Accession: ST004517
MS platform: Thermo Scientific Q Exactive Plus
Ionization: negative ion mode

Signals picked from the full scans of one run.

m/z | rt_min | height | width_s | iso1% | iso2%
553.3212 | 11.68 | 2.4e5 | 4 | - | -
979.4602 | 11.68 | 2.4e5 | 3 | 48 | 22
105.1665 | 11.69 | 3.9e5 | 2 | - | -
423.2756 | 11.69 | 3.3e5 | 3 | 26 | -
984.5197 | 11.69 | 2.7e5 | 3 | 58 | 17
1013.4978 | 11.69 | 2.6e5 | 3 | 55 | -
962.4986 | 11.69 | 2.4e5 | 3 | 49 | -
647.3805 | 11.69 | 1.9e5 | 3 | 47 | -
999.4286 | 11.69 | 1.3e5 | 3 | 48 | -
105.2780 | 11.69 | 1.2e5 | 2 | - | -
589.3036 | 11.69 | 1.1e5 | 4 | 41 | -
591.1724 | 11.70 | 2.8e5 | 3 | 33 | -
665.2455 | 11.70 | 2.6e5 | 2 | 30 | -
711.2509 | 11.71 | 1.3e6 | 3 | 38 | 10
287.0928 | 11.71 | 1.2e6 | 3 | 15 | -
393.2650 | 11.71 | 7.4e5 | 3 | 27 | -
366.1748 | 11.71 | 5.3e5 | 3 | 20 | -
439.2706 | 11.71 | 2.0e5 | 3 | 23 | -
350.0885 | 11.71 | 1.3e5 | 3 | - | -
681.2042 | 11.71 | 1.3e5 | 3 | 37 | -
372.1092 | 11.71 | 1.2e5 | 3 | - | -
481.3174 | 11.72 | 7.6e5 | 3 | 30 | -
257.1763 | 11.72 | 3.4e5 | 3 | - | -
709.2718 | 11.72 | 2.3e5 | 3 | 38 | -
316.1591 | 11.72 | 2.2e5 | 4 | 15 | -
485.2219 | 11.72 | 1.4e5 | 3 | 26 | -
755.2991 | 11.73 | 8.9e5 | 3 | 41 | 10
554.3161 | 11.73 | 6.1e5 | 4 | 34 | -
913.5343 | 11.73 | 1.1e5 | 4 | 50 | -
399.2214 | 11.74 | 2.6e5 | 4 | 22 | -
635.1985 | 11.74 | 2.4e5 | 3 | 39 | -
957.5445 | 11.74 | 2.1e5 | 3 | 47 | 16
753.3198 | 11.74 | 1.9e5 | 3 | 38 | -
102.9488 | 11.74 | 1.2e5 | 47 | - | -
725.2302 | 11.74 | 1.1e5 | 4 | 37 | -
497.3490 | 11.74 | 1.1e5 | 5 | 33 | -
799.3265 | 11.76 | 8.1e5 | 4 | 39 | 11
797.3474 | 11.76 | 1.3e5 | 4 | 48 | -
221.0821 | 11.76 | 1.1e5 | 4 | - | -
214.8803 | 11.76 | 3.4e5 | 26 | - | -
679.2246 | 11.76 | 2.0e5 | 4 | 39 | -
216.8772 | 11.76 | 1.2e5 | 22 | - | -
342.1746 | 11.77 | 1.2e6 | 3 | 16 | -
843.3782 | 11.77 | 6.2e5 | 4 | 42 | 16
289.0707 | 11.77 | 4.7e5 | 3 | - | -
505.1896 | 11.77 | 3.4e5 | 2 | - | -
468.2602 | 11.77 | 2.6e5 | 3 | - | -
515.2690 | 11.77 | 2.1e5 | 3 | 24 | -
255.1427 | 11.77 | 1.3e5 | 3 | - | -
929.5293 | 11.77 | 1.3e5 | 3 | 43 | -
841.3986 | 11.77 | 1.2e5 | 3 | 39 | -
141.8681 | 11.77 | 1.1e5 | 22 | - | -
341.1973 | 11.77 | 1.1e5 | 4 | - | -
363.0546 | 11.77 | 1.1e5 | 4 | - | -
146.9661 | 11.79 | 1.1e6 | 18 | - | -
473.2523 | 11.79 | 9.6e5 | 5 | 29 | -
887.4069 | 11.79 | 6.5e5 | 3 | 47 | 17
490.2812 | 11.79 | 5.8e5 | 4 | 32 | -
329.2336 | 11.79 | 5.5e5 | 6 | 21 | -
539.3229 | 11.79 | 5.3e5 | 3 | 34 | 5
469.2574 | 11.79 | 4.8e5 | 3 | - | -
427.2160 | 11.79 | 3.6e5 | 3 | - | -
529.2845 | 11.79 | 3.2e5 | 3 | 28 | -
441.2411 | 11.79 | 2.2e5 | 3 | - | -
723.2508 | 11.79 | 2.0e5 | 3 | 39 | -
490.2432 | 11.79 | 1.5e5 | 3 | - | -
813.3056 | 11.79 | 1.0e5 | 3 | 33 | -
931.4360 | 11.80 | 5.0e5 | 4 | 48 | -
911.5540 | 11.80 | 4.1e5 | 3 | - | -
537.3258 | 11.80 | 3.0e5 | 3 | 34 | -
519.3449 | 11.80 | 2.0e5 | 3 | - | -
767.2993 | 11.80 | 1.7e5 | 4 | 37 | -
505.3295 | 11.80 | 1.6e5 | 2 | - | -
589.3319 | 11.80 | 1.0e5 | 3 | 46 | -
348.1780 | 11.82 | 4.9e5 | 4 | 40 | -
551.1955 | 11.82 | 4.1e5 | 4 | 29 | 19
975.4461 | 11.82 | 3.7e5 | 4 | 58 | 19
540.2757 | 11.82 | 3.5e5 | 3 | 28 | -
454.2271 | 11.82 | 3.1e5 | 3 | 28 | -
833.5431 | 11.82 | 2.8e5 | 3 | 51 | 17
583.2950 | 11.82 | 2.6e5 | 3 | 36 | -
167.1443 | 11.82 | 2.4e5 | 3 | - | -
524.3421 | 11.82 | 2.3e5 | 5 | 36 | -
478.3177 | 11.82 | 1.6e5 | 3 | - | -
229.1446 | 11.82 | 1.5e5 | 3 | - | -
697.3627 | 11.82 | 1.1e5 | 3 | 28 | -
570.3440 | 11.83 | 1.0e6 | 2 | 37 | 8
1063.5021 | 11.83 | 3.7e5 | 4 | 56 | 19
1019.4739 | 11.83 | 3.5e5 | 4 | 50 | 16
366.1749 | 11.83 | 1.4e5 | 3 | - | -
811.3271 | 11.83 | 1.4e5 | 4 | 39 | -
855.3796 | 11.83 | 1.2e5 | 4 | 40 | -
1107.5087 | 11.84 | 2.4e5 | 4 | 52 | -
483.3331 | 11.84 | 1.9e5 | 3 | - | -
469.2272 | 11.84 | 1.2e5 | 3 | 29 | -
505.1358 | 11.84 | 1.0e5 | 3 | - | -
315.0642 | 11.85 | 4.7e5 | 3 | 10 | -
327.2180 | 11.85 | 4.4e5 | 4 | 19 | -
449.2549 | 11.85 | 3.1e5 | 3 | 24 | -
1151.5362 | 11.85 | 2.1e5 | 4 | 56 | -
